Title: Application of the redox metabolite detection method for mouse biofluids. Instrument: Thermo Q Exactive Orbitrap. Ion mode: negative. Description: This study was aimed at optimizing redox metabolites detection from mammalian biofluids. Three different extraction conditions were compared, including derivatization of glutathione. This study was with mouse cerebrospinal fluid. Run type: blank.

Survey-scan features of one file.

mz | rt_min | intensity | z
197.097 | 8.43 | 1.2e4 | -
376.861 | 8.45 | 1.7e4 | -
80.012 | 8.45 | 1.3e4 | -
149.025 | 8.45 | 1.3e4 | -
179.035 | 8.45 | 1.2e4 | -
359.892 | 8.45 | 1.2e4 | -
94.038 | 8.48 | 1.6e4 | -
464.991 | 8.48 | 1.6e4 | -
247.170 | 8.48 | 1.4e4 | -
140.035 | 8.48 | 1.3e4 | -
251.148 | 8.48 | 1.3e4 | -
313.165 | 8.48 | 1.2e4 | -
197.155 | 8.50 | 2.1e4 | -
201.077 | 8.50 | 1.7e4 | -
173.046 | 8.50 | 1.5e4 | -
219.940 | 8.50 | 1.3e4 | -
282.911 | 8.53 | 2.0e4 | -
206.047 | 8.53 | 1.7e4 | -
141.056 | 8.53 | 1.7e4 | -
438.866 | 8.53 | 1.3e4 | -
394.966 | 8.55 | 2.7e4 | -
94.984 | 8.55 | 2.2e4 | -
112.999 | 8.55 | 2.1e4 | -
257.239 | 8.55 | 1.7e4 | -
367.359 | 8.55 | 1.5e4 | -
78.967 | 8.55 | 1.4e4 | -
310.902 | 8.58 | 1.4e4 | -
253.145 | 8.58 | 1.3e4 | -
297.244 | 8.58 | 1.3e4 | -
102.064 | 8.60 | 1.7e4 | -
148.962 | 8.60 | 1.7e4 | -
207.012 | 8.60 | 1.5e4 | -
137.941 | 8.60 | 1.4e4 | -
225.025 | 8.60 | 1.4e4 | -
186.115 | 8.60 | 1.3e4 | -
170.997 | 8.60 | 1.2e4 | -
283.256 | 8.62 | 1.2e4 | -
182.964 | 8.63 | 1.5e4 | -
298.157 | 8.63 | 1.4e4 | -
100.040 | 8.65 | 2.7e4 | -
201.077 | 8.65 | 1.9e4 | -
225.150 | 8.65 | 1.8e4 | -
431.031 | 8.65 | 1.5e4 | -
183.066 | 8.65 | 1.3e4 | -
130.051 | 8.65 | 1.3e4 | -
313.079 | 8.65 | 1.2e4 | -
241.181 | 8.65 | 1.2e4 | -
126.020 | 8.68 | 1.9e4 | -
139.040 | 8.68 | 1.5e4 | -
108.022 | 8.71 | 2.3e4 | -
223.077 | 8.71 | 2.2e4 | -
212.075 | 8.71 | 2.0e4 | -
105.936 | 8.71 | 1.9e4 | -
213.150 | 8.71 | 1.8e4 | -
197.118 | 8.71 | 1.6e4 | -
297.280 | 8.71 | 1.2e4 | -
223.134 | 8.73 | 2.5e4 | -
207.139 | 8.73 | 2.1e4 | -
206.047 | 8.73 | 1.7e4 | -
75.045 | 8.73 | 1.3e4 | -
225.025 | 8.73 | 1.3e4 | -
72.970 | 8.73 | 1.3e4 | -
179.071 | 8.73 | 1.1e4 | -
211.134 | 8.76 | 2.4e4 | -
315.058 | 8.76 | 1.4e4 | -
464.991 | 8.76 | 1.4e4 | -
137.061 | 8.76 | 1.4e4 | -
132.868 | 8.76 | 1.4e4 | -
221.082 | 8.76 | 1.3e4 | -
94.977 | 8.78 | 2.3e4 | -
121.066 | 8.78 | 2.0e4 | -
362.855 | 8.78 | 2.0e4 | -
143.035 | 8.78 | 1.7e4 | -
126.092 | 8.78 | 1.6e4 | -
224.028 | 8.78 | 1.6e4 | -
309.280 | 8.78 | 1.2e4 | -
121.041 | 8.81 | 2.3e4 | -
167.108 | 8.81 | 1.9e4 | -
278.881 | 8.81 | 1.7e4 | -
251.165 | 8.81 | 1.7e4 | -
366.940 | 8.81 | 1.4e4 | -
299.913 | 8.81 | 1.3e4 | -
283.256 | 8.81 | 1.3e4 | -
152.044 | 8.83 | 2.2e4 | -
166.015 | 8.83 | 1.8e4 | -
112.040 | 8.83 | 1.7e4 | -
169.135 | 8.83 | 1.6e4 | -
130.051 | 8.83 | 1.5e4 | -
207.103 | 8.83 | 1.4e4 | -
154.960 | 8.83 | 1.4e4 | -
108.045 | 8.83 | 1.3e4 | -
127.051 | 8.83 | 1.2e4 | -
166.044 | 8.86 | 2.3e4 | -
260.918 | 8.86 | 1.4e4 | -
211.145 | 8.86 | 1.4e4 | -
113.097 | 8.86 | 1.3e4 | -
181.087 | 8.86 | 1.1e4 | -
170.997 | 8.88 | 1.6e4 | -
182.964 | 8.88 | 1.4e4 | -
172.970 | 8.88 | 1.3e4 | -
359.892 | 8.88 | 1.3e4 | -
141.056 | 8.91 | 2.3e4 | -
254.919 | 8.91 | 1.9e4 | -
212.075 | 8.91 | 1.9e4 | -
191.108 | 8.91 | 1.8e4 | -
360.878 | 8.91 | 1.2e4 | -
242.176 | 8.91 | 1.2e4 | -
127.004 | 8.93 | 2.1e4 | -
173.118 | 8.93 | 2.0e4 | -
221.118 | 8.93 | 1.8e4 | -
460.847 | 8.93 | 1.6e4 | -
321.895 | 8.93 | 1.4e4 | -
120.972 | 8.93 | 1.4e4 | -
241.057 | 8.93 | 1.2e4 | -
187.061 | 8.96 | 2.6e4 | -
130.087 | 8.96 | 1.7e4 | -
86.025 | 8.96 | 1.5e4 | -
96.970 | 8.96 | 1.3e4 | -
156.952 | 8.96 | 1.3e4 | -
169.051 | 8.96 | 1.2e4 | -
137.987 | 8.98 | 1.7e4 | -
213.150 | 8.98 | 1.7e4 | -
315.058 | 8.98 | 1.5e4 | -
167.108 | 8.98 | 1.5e4 | -
183.139 | 8.98 | 1.5e4 | -
438.865 | 8.98 | 1.5e4 | -
313.079 | 8.98 | 1.4e4 | -
223.077 | 9.01 | 2.6e4 | -
155.947 | 9.01 | 2.4e4 | -
257.925 | 9.01 | 2.3e4 | -
313.931 | 9.01 | 1.9e4 | -
192.103 | 9.01 | 1.8e4 | -
372.067 | 9.01 | 1.7e4 | -
212.002 | 9.01 | 1.5e4 | -
185.046 | 9.01 | 1.3e4 | -
94.038 | 9.03 | 2.0e4 | -
236.174 | 9.03 | 1.9e4 | -
206.163 | 9.03 | 1.9e4 | -
170.082 | 9.03 | 1.3e4 | -
312.011 | 9.03 | 1.2e4 | -
130.051 | 9.06 | 1.5e4 | -
126.020 | 9.06 | 1.5e4 | -
247.931 | 9.06 | 1.3e4 | -
123.045 | 9.08 | 2.2e4 | -
221.118 | 9.08 | 2.1e4 | -
282.911 | 9.08 | 2.0e4 | -
188.954 | 9.08 | 2.0e4 | -
398.874 | 9.08 | 1.6e4 | -
362.866 | 9.08 | 1.4e4 | -
235.905 | 9.08 | 1.3e4 | -
135.082 | 9.11 | 1.5e4 | -
127.051 | 9.11 | 1.4e4 | -
153.056 | 9.11 | 1.3e4 | -
113.036 | 9.11 | 1.2e4 | -
431.031 | 9.11 | 1.2e4 | -
182.010 | 9.13 | 2.5e4 | -
420.855 | 9.13 | 1.8e4 | -
173.046 | 9.13 | 1.5e4 | -
182.964 | 9.13 | 1.4e4 | -
168.012 | 9.13 | 1.3e4 | -
362.854 | 9.13 | 1.3e4 | -
260.918 | 9.13 | 1.3e4 | -
236.106 | 9.13 | 1.2e4 | -
143.035 | 9.16 | 1.7e4 | -
139.077 | 9.16 | 1.7e4 | -
266.151 | 9.16 | 1.6e4 | -
151.051 | 9.16 | 1.4e4 | -
224.948 | 9.16 | 1.2e4 | -
373.063 | 9.16 | 1.2e4 | -
169.135 | 9.18 | 1.8e4 | -
197.082 | 9.18 | 1.5e4 | -
89.043 | 9.18 | 1.5e4 | -
139.040 | 9.18 | 1.5e4 | -
251.165 | 9.18 | 1.4e4 | -
121.066 | 9.18 | 1.2e4 | -
358.881 | 9.21 | 2.2e4 | -
227.129 | 9.21 | 2.0e4 | -
197.155 | 9.21 | 1.9e4 | -
130.096 | 9.21 | 1.3e4 | -
154.960 | 9.21 | 1.3e4 | -
114.020 | 9.23 | 2.4e4 | -
159.103 | 9.23 | 2.3e4 | -
123.009 | 9.23 | 2.0e4 | -
186.115 | 9.23 | 1.9e4 | -
297.244 | 9.23 | 1.7e4 | -
150.938 | 9.23 | 1.7e4 | -
86.025 | 9.23 | 1.6e4 | -
240.059 | 9.23 | 1.5e4 | -
414.846 | 9.23 | 1.5e4 | -
80.012 | 9.23 | 1.3e4 | -
116.072 | 9.23 | 1.2e4 | -
292.891 | 9.25 | 2.0e4 | -
83.014 | 9.26 | 2.5e4 | -
163.077 | 9.26 | 2.4e4 | -
197.958 | 9.26 | 2.0e4 | -
137.967 | 9.26 | 1.7e4 | -
310.902 | 9.26 | 1.7e4 | -
78.967 | 9.26 | 1.6e4 | -
299.913 | 9.26 | 1.3e4 | -
152.971 | 9.26 | 1.3e4 | -
137.061 | 9.26 | 1.3e4 | -
161.036 | 9.26 | 1.2e4 | -
239.129 | 9.26 | 1.2e4 | -
234.932 | 9.28 | 2.6e4 | -
94.977 | 9.28 | 2.2e4 | -
94.984 | 9.28 | 2.1e4 | -
127.004 | 9.28 | 1.9e4 | -
108.022 | 9.28 | 1.7e4 | -
167.108 | 9.28 | 1.6e4 | -
376.861 | 9.28 | 1.6e4 | -
75.045 | 9.28 | 1.4e4 | -
120.996 | 9.28 | 1.4e4 | -
241.057 | 9.28 | 1.3e4 | -
72.970 | 9.28 | 1.3e4 | -
277.931 | 9.28 | 1.2e4 | -
227.165 | 9.28 | 1.2e4 | -
94.038 | 9.31 | 1.5e4 | -
143.035 | 9.33 | 2.2e4 | -
297.917 | 9.33 | 2.1e4 | -
191.129 | 9.33 | 2.0e4 | -
211.145 | 9.33 | 1.9e4 | -
208.935 | 9.36 | 1.5e4 | -
126.092 | 9.36 | 1.5e4 | -
224.028 | 9.36 | 1.3e4 | -
438.866 | 9.36 | 1.3e4 | -
315.058 | 9.36 | 1.2e4 | -
260.918 | 9.36 | 1.1e4 | -
346.889 | 9.36 | 1.1e4 | -
158.976 | 9.38 | 2.3e4 | -
173.046 | 9.38 | 1.9e4 | -
248.927 | 9.38 | 1.6e4 | -
123.902 | 9.38 | 1.5e4 | -
166.015 | 9.38 | 1.2e4 | -
86.025 | 9.38 | 1.1e4 | -
123.056 | 9.41 | 1.7e4 | -
135.082 | 9.41 | 1.3e4 | -
108.022 | 9.43 | 1.9e4 | -
138.056 | 9.43 | 1.4e4 | -
128.997 | 9.43 | 1.2e4 | -
239.129 | 9.43 | 1.2e4 | -
359.892 | 9.43 | 1.2e4 | -
153.092 | 9.46 | 2.6e4 | -
134.047 | 9.48 | 2.8e4 | -
356.904 | 9.48 | 1.6e4 | -
181.959 | 9.48 | 1.5e4 | -
321.896 | 9.48 | 1.5e4 | -
191.108 | 9.48 | 1.3e4 | -
221.118 | 9.51 | 2.3e4 | -
97.030 | 9.51 | 1.9e4 | -
196.936 | 9.51 | 1.8e4 | -
212.075 | 9.51 | 1.7e4 | -
225.150 | 9.51 | 1.6e4 | -
173.118 | 9.51 | 1.6e4 | -
247.912 | 9.51 | 1.6e4 | -
213.150 | 9.51 | 1.5e4 | -
197.082 | 9.53 | 1.8e4 | -
123.045 | 9.53 | 1.7e4 | -
127.004 | 9.53 | 1.6e4 | -
291.895 | 9.53 | 1.6e4 | -
86.025 | 9.53 | 1.5e4 | -
130.087 | 9.53 | 1.5e4 | -
94.038 | 9.53 | 1.5e4 | -
139.040 | 9.53 | 1.3e4 | -
185.046 | 9.53 | 1.3e4 | -
120.996 | 9.53 | 1.3e4 | -
197.097 | 9.53 | 1.2e4 | -
250.152 | 9.53 | 1.2e4 | -
137.967 | 9.56 | 1.7e4 | -
224.948 | 9.56 | 1.4e4 | -
151.051 | 9.56 | 1.2e4 | -
418.866 | 9.56 | 1.1e4 | -
191.020 | 9.59 | 2.7e4 | -
234.158 | 9.59 | 2.4e4 | -
172.970 | 9.59 | 1.9e4 | -
181.087 | 9.59 | 1.8e4 | -
108.045 | 9.59 | 1.7e4 | -
466.988 | 9.59 | 1.3e4 | -
115.004 | 9.61 | 2.7e4 | -
294.135 | 9.61 | 2.4e4 | -
125.097 | 9.61 | 2.3e4 | -
372.067 | 9.61 | 2.0e4 | -
308.883 | 9.61 | 1.6e4 | -
72.970 | 9.61 | 1.5e4 | -
156.952 | 9.61 | 1.3e4 | -
206.163 | 9.61 | 1.3e4 | -
322.862 | 9.61 | 1.3e4 | -
450.818 | 9.61 | 1.2e4 | -
190.919 | 9.64 | 2.0e4 | -
440.861 | 9.64 | 1.6e4 | -
213.077 | 9.64 | 1.3e4 | -
255.901 | 9.66 | 2.0e4 | -
125.024 | 9.66 | 1.8e4 | -
414.847 | 9.66 | 1.8e4 | -
153.031 | 9.66 | 1.5e4 | -
126.092 | 9.66 | 1.2e4 | -
130.051 | 9.66 | 1.2e4 | -
312.012 | 9.66 | 1.1e4 | -
89.061 | 9.69 | 1.6e4 | -
182.956 | 9.69 | 1.4e4 | -
201.113 | 9.71 | 2.3e4 | -
116.035 | 9.71 | 2.1e4 | -
134.961 | 9.71 | 2.0e4 | -
197.958 | 9.71 | 2.0e4 | -
168.949 | 9.71 | 1.8e4 | -
152.043 | 9.71 | 1.7e4 | -
464.991 | 9.71 | 1.7e4 | -
373.064 | 9.71 | 1.6e4 | -
321.895 | 9.71 | 1.5e4 | -
181.959 | 9.71 | 1.5e4 | -
207.012 | 9.71 | 1.4e4 | -
368.872 | 9.71 | 1.4e4 | -
500.814 | 9.71 | 1.2e4 | -
221.182 | 9.74 | 2.7e4 | -
80.012 | 9.74 | 1.6e4 | -
113.097 | 9.74 | 1.6e4 | -
121.066 | 9.74 | 1.5e4 | -
169.135 | 9.74 | 1.5e4 | -
362.866 | 9.74 | 1.2e4 | -
182.964 | 9.74 | 1.1e4 | -
123.009 | 9.76 | 1.9e4 | -
310.902 | 9.76 | 1.3e4 | -
75.045 | 9.76 | 1.3e4 | -
94.984 | 9.79 | 2.3e4 | -
77.970 | 9.79 | 2.1e4 | -
126.020 | 9.79 | 1.7e4 | -
167.071 | 9.79 | 1.7e4 | -
126.056 | 9.79 | 1.5e4 | -
197.118 | 9.79 | 1.5e4 | -
224.948 | 9.79 | 1.4e4 | -
154.960 | 9.79 | 1.3e4 | -
292.192 | 9.79 | 1.3e4 | -
153.056 | 9.79 | 1.3e4 | -
94.030 | 9.79 | 1.3e4 | -
211.134 | 9.81 | 2.8e4 | -
145.014 | 9.81 | 2.5e4 | -
346.877 | 9.81 | 2.5e4 | -
166.066 | 9.81 | 1.9e4 | -
191.108 | 9.81 | 1.8e4 | -
167.108 | 9.81 | 1.7e4 | -
172.970 | 9.81 | 1.7e4 | -
116.072 | 9.81 | 1.5e4 | -
151.051 | 9.81 | 1.3e4 | -
235.904 | 9.84 | 2.1e4 | -
137.967 | 9.84 | 2.0e4 | -
241.057 | 9.84 | 1.9e4 | -
410.825 | 9.84 | 1.8e4 | -
191.129 | 9.84 | 1.7e4 | -
247.931 | 9.84 | 1.5e4 | -
168.949 | 9.84 | 1.4e4 | -
438.866 | 9.84 | 1.3e4 | -
434.843 | 9.86 | 2.7e4 | -
130.051 | 9.86 | 1.3e4 | -
123.056 | 9.89 | 2.2e4 | -
196.936 | 9.89 | 1.8e4 | -
247.170 | 9.89 | 1.7e4 | -
163.040 | 9.89 | 1.6e4 | -
206.937 | 9.89 | 1.5e4 | -
207.103 | 9.89 | 1.5e4 | -
313.079 | 9.89 | 1.3e4 | -
450.817 | 9.89 | 1.2e4 | -
139.077 | 9.91 | 2.2e4 | -
213.150 | 9.91 | 2.1e4 | -
197.155 | 9.91 | 2.1e4 | -
183.139 | 9.91 | 2.1e4 | -
85.004 | 9.91 | 1.2e4 | -
238.128 | 9.91 | 1.2e4 | -
353.201 | 9.91 | 1.1e4 | -
123.902 | 9.94 | 1.6e4 | -
211.145 | 9.94 | 1.6e4 | -
376.862 | 9.94 | 1.6e4 | -
181.959 | 9.94 | 1.5e4 | -
94.030 | 9.94 | 1.3e4 | -
96.988 | 9.94 | 1.3e4 | -
253.144 | 9.94 | 1.2e4 | -
416.842 | 9.96 | 2.4e4 | -
86.025 | 9.96 | 2.1e4 | -
192.103 | 9.96 | 2.0e4 | -
126.092 | 9.96 | 1.6e4 | -
214.934 | 9.96 | 1.2e4 | -
341.868 | 9.96 | 1.2e4 | -
123.045 | 9.99 | 2.0e4 | -
248.927 | 9.99 | 1.7e4 | -
297.244 | 9.99 | 1.2e4 | -
108.046 | 9.99 | 1.2e4 | -
414.847 | 9.99 | 1.1e4 | -
127.004 | 10.02 | 2.3e4 | -
83.014 | 10.02 | 1.9e4 | -
173.118 | 10.02 | 1.7e4 | -
247.931 | 10.02 | 1.4e4 | -
121.066 | 10.02 | 1.4e4 | -
164.939 | 10.02 | 1.3e4 | -
280.207 | 10.06 | 1.9e4 | -
233.924 | 10.06 | 1.9e4 | -
167.108 | 10.06 | 1.5e4 | -
130.087 | 10.06 | 1.5e4 | -
113.036 | 10.06 | 1.3e4 | -
88.049 | 10.06 | 1.2e4 | -
412.849 | 10.06 | 1.1e4 | -
227.129 | 10.10 | 1.9e4 | -
299.913 | 10.10 | 1.7e4 | -
